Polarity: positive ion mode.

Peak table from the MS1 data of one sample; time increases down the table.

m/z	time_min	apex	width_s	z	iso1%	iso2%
1239.200	0.99	4.8e1	6	-	-	-
652.945	0.99	3.5e1	4	-	-	-
995.085	0.99	2.9e1	3	-	-	-
625.092	0.99	2.6e1	4	-	-	-
174.897	1.00	2.7e1	4	-	-	-
519.015	1.01	4.5e1	8	-	-	-
897.098	1.01	4.1e1	5	-	-	-
501.052	1.01	2.9e1	5	-	-	-
554.963	1.01	2.0e1	3	-	-	-
898.081	1.01	1.6e1	4	-	-	-
105.115	1.01	1.5e1	5	-	-	-
806.222	1.01	9.1e0	3	-	-	-
366.125	1.02	3.0e1	5	-	-	-
1337.154	1.02	1.7e1	4	-	-	-
500.124	1.02	1.4e1	7	-	-	-
576.116	1.03	2.2e1	2	-	-	-
836.127	1.03	2.0e1	6	-	-	-
210.951	1.03	1.9e1	4	-	-	-
174.899	1.04	3.0e1	4	-	-	-
837.138	1.04	3.0e1	6	-	-	-
231.004	1.04	2.9e1	4	-	-	-
739.155	1.04	2.8e1	5	-	-	-
861.136	1.04	2.5e1	4	-	-	-
874.092	1.04	2.3e1	6	-	-	-
448.176	1.04	2.0e1	3	-	-	-
494.038	1.04	2.0e1	6	-	-	-
724.196	1.04	1.7e1	4	-	-	-
486.052	1.04	9.4e0	5	-	-	-
495.023	1.05	2.8e1	5	-	-	-
145.055	1.07	1.8e1	4	-	-	-
116.077	1.07	1.5e1	5	-	-	-
116.038	1.07	9.1e0	4	-	-	-
147.081	1.11	5.0e1	6	-	-	-
102.057	1.12	1.9e1	8	-	-	-
189.048	1.12	2.5e1	9	-	-	-
157.020	1.15	3.4e1	6	-	-	-
489.205	1.16	1.0e1	3	-	-	-
557.131	1.17	1.7e1	3	-	-	-
384.086	1.17	1.4e1	5	-	-	-
335.088	1.17	1.3e1	2	-	-	-
182.087	1.18	1.2e1	4	-	-	-
524.209	1.18	1.0e1	5	-	-	-
124.052	1.18	9.1e0	3	-	-	-
116.044	1.18	1.2e1	4	-	-	-
231.003	1.19	4.9e1	5	-	-	-
102.065	1.19	1.6e1	4	-	-	-
611.078	1.20	9.1e0	5	-	-	-
165.061	1.21	4.8e1	12	-	-	-
544.100	1.22	2.5e1	4	-	-	-
143.045	1.22	1.7e1	3	-	-	-
111.013	1.22	1.4e1	3	-	-	-
363.009	1.23	3.4e1	5	-	-	-
169.021	1.23	1.3e1	3	-	-	-
590.075	1.23	1.0e1	5	-	-	-
261.053	1.23	2.0e1	3	-	-	-
438.990	1.23	1.7e1	6	-	-	-
557.137	1.24	1.7e1	4	-	-	-
139.010	1.25	4.2e1	5	-	-	-
147.084	1.25	3.9e1	8	-	-	-
185.957	1.25	9.3e0	5	-	-	-
157.019	1.26	3.2e1	5	-	-	-
476.185	1.26	1.4e1	5	-	-	-
230.999	1.27	3.9e1	8	-	-	-
276.008	1.27	2.4e1	5	-	-	-
588.084	1.27	2.4e1	4	-	-	-
134.052	1.28	1.7e1	4	-	-	-
102.060	1.28	1.2e1	5	-	-	-
141.967	1.29	2.4e1	15	-	-	-
175.030	1.29	1.1e1	3	-	-	-
102.091	1.29	1.2e1	4	-	-	-
113.966	1.29	1.2e1	5	-	-	-
396.044	1.30	2.3e1	7	-	-	-
460.220	1.31	4.2e1	3	-	-	-
138.059	1.31	1.2e1	9	-	-	-
485.123	1.32	3.8e1	4	-	-	-
461.216	1.32	1.7e1	4	-	-	-
189.044	1.33	3.9e1	5	-	-	-
147.085	1.33	3.5e1	7	-	-	-
350.083	1.33	3.0e1	3	-	-	-
112.057	1.33	2.7e1	2	-	-	-
115.046	1.33	2.3e1	13	-	-	-
544.092	1.33	2.1e1	5	-	-	-
153.079	1.33	1.0e1	4	-	-	-
124.046	1.34	4.4e1	3	-	-	-
386.038	1.34	4.3e1	3	-	-	-
157.020	1.34	3.5e1	10	1	13	-
453.013	1.34	1.6e1	3	-	-	-
397.065	1.34	9.1e0	5	-	-	-
365.108	1.35	3.4e1	5	-	-	-
265.026	1.35	1.0e1	6	-	-	-
382.095	1.36	4.8e1	6	-	-	-
102.098	1.37	1.4e1	4	-	-	-
408.014	1.38	1.9e1	4	-	-	-
141.968	1.40	2.7e1	3	-	-	-
127.045	1.41	1.6e1	6	-	-	-
102.061	1.41	1.5e1	3	-	-	-
134.048	1.43	2.1e1	9	-	-	-
141.961	1.44	2.8e1	4	-	-	-
104.057	1.45	3.0e1	5	-	-	-
102.057	1.45	1.0e1	4	-	-	-
454.005	1.46	1.1e1	4	-	-	-
589.075	1.47	3.2e1	3	-	-	-
118.087	1.47	1.2e1	5	-	-	-
448.983	1.47	1.0e1	3	-	-	-
335.962	1.48	2.3e1	6	-	-	-
201.967	1.48	1.8e1	4	-	-	-
147.082	1.48	1.8e1	10	-	-	-
102.053	1.48	9.1e0	4	-	-	-
449.978	1.49	4.2e1	5	-	-	-
451.995	1.49	2.0e1	6	-	-	-
557.133	1.49	9.1e0	6	-	-	-
143.040	1.50	5.1e1	5	-	-	-
125.034	1.50	4.2e1	4	-	-	-
222.070	1.50	3.0e1	4	-	-	-
462.992	1.50	2.5e1	3	-	-	-
102.095	1.50	1.6e1	10	-	-	-
182.085	1.50	1.3e1	4	-	-	-
120.072	1.50	9.1e0	5	-	-	-
227.020	1.51	3.1e1	3	-	-	-
588.073	1.51	2.4e1	3	-	-	-
426.015	1.51	1.5e1	3	-	-	-
407.040	1.51	5.1e1	5	-	-	-
409.035	1.51	4.8e1	5	-	-	-
409.028	1.52	5.4e1	3	-	-	-
394.989	1.52	4.9e1	5	-	-	-
175.032	1.52	4.7e1	4	-	-	-
248.044	1.52	2.4e1	4	-	-	-
442.994	1.52	2.4e1	4	-	-	-
215.023	1.53	4.4e1	5	-	-	-
406.151	1.54	3.3e1	3	-	-	-
263.970	1.55	3.2e1	6	-	-	-
568.148	1.55	1.4e1	3	-	-	-
188.100	1.55	1.2e1	5	-	-	-
229.162	1.56	5.3e1	7	-	-	-
338.097	1.56	3.6e1	4	-	-	-
348.079	1.58	2.6e1	4	-	-	-
130.976	1.58	1.5e1	8	-	-	-
675.190	1.58	1.0e1	3	-	-	-
171.033	1.58	9.1e0	3	-	-	-
203.067	1.60	9.1e0	4	-	-	-
121.076	1.61	1.3e1	2	-	-	-
128.956	1.61	1.0e1	11	-	-	-
111.014	1.63	1.8e1	5	-	-	-
128.956	1.63	1.0e1	11	-	-	-
276.008	1.64	1.9e1	3	-	-	-
115.040	1.65	9.1e0	4	-	-	-
364.077	1.65	9.1e0	5	-	-	-
143.964	1.67	1.3e1	2	-	-	-
166.071	1.67	2.8e1	7	-	-	-
127.046	1.67	1.7e1	10	-	-	-
147.040	1.67	1.3e1	5	-	-	-
102.098	1.68	1.3e1	3	-	-	-
524.212	1.69	3.6e1	8	-	-	-
129.024	1.69	1.6e1	3	-	-	-
183.097	1.69	9.1e0	5	-	-	-
185.962	1.70	1.2e1	6	-	-	-
155.008	1.71	1.7e1	8	-	-	-
115.045	1.71	1.5e1	4	-	-	-
117.940	1.72	9.1e0	5	-	-	-
139.013	1.75	2.0e1	4	-	-	-
143.040	1.75	1.4e1	10	-	-	-
143.963	1.76	1.1e1	7	-	-	-
322.100	1.77	3.1e1	5	-	-	-
113.035	1.78	9.1e0	3	-	-	-
348.078	1.78	4.6e1	3	-	-	-
524.202	1.78	3.7e1	7	-	-	-
160.113	1.79	1.1e1	3	-	-	-
121.070	1.80	4.1e1	4	-	-	-
167.071	1.80	1.2e1	5	-	-	-
143.037	1.80	1.0e1	4	-	-	-
697.086	1.82	2.5e1	4	-	-	-
323.595	1.82	2.4e1	3	-	-	-
313.582	1.82	2.2e1	5	-	-	-
538.133	1.83	3.1e1	4	-	-	-
158.970	1.83	1.6e1	5	-	-	-
673.187	1.83	1.3e1	5	-	-	-
153.079	1.83	1.2e1	3	-	-	-
139.008	1.83	1.2e1	6	-	-	-
439.113	1.83	9.1e0	4	-	-	-
673.172	1.84	1.1e1	4	-	-	-
107.075	1.84	9.1e0	5	-	-	-
169.020	1.84	1.7e1	4	-	-	-
159.033	1.85	1.6e1	3	-	-	-
276.008	1.85	1.0e1	5	-	-	-
205.127	1.86	2.1e1	3	-	-	-
102.096	1.86	1.6e1	6	-	-	-
525.210	1.87	1.2e1	5	-	-	-
104.107	1.87	1.1e1	3	-	-	-
275.574	1.88	2.4e1	3	-	-	-
381.080	1.88	2.2e1	5	-	-	-
361.005	1.88	1.5e1	3	-	-	-
215.990	1.88	1.1e1	3	-	-	-
103.038	1.88	1.0e1	5	-	-	-
166.066	1.89	5.7e1	11	-	-	-
666.087	1.89	5.5e1	3	1	48	-
119.054	1.89	4.2e1	4	-	-	-
113.968	1.89	3.0e1	3	-	-	-
213.990	1.89	2.6e1	5	-	-	-
610.214	1.89	1.4e1	3	-	-	-
356.085	1.89	1.1e1	4	-	-	-
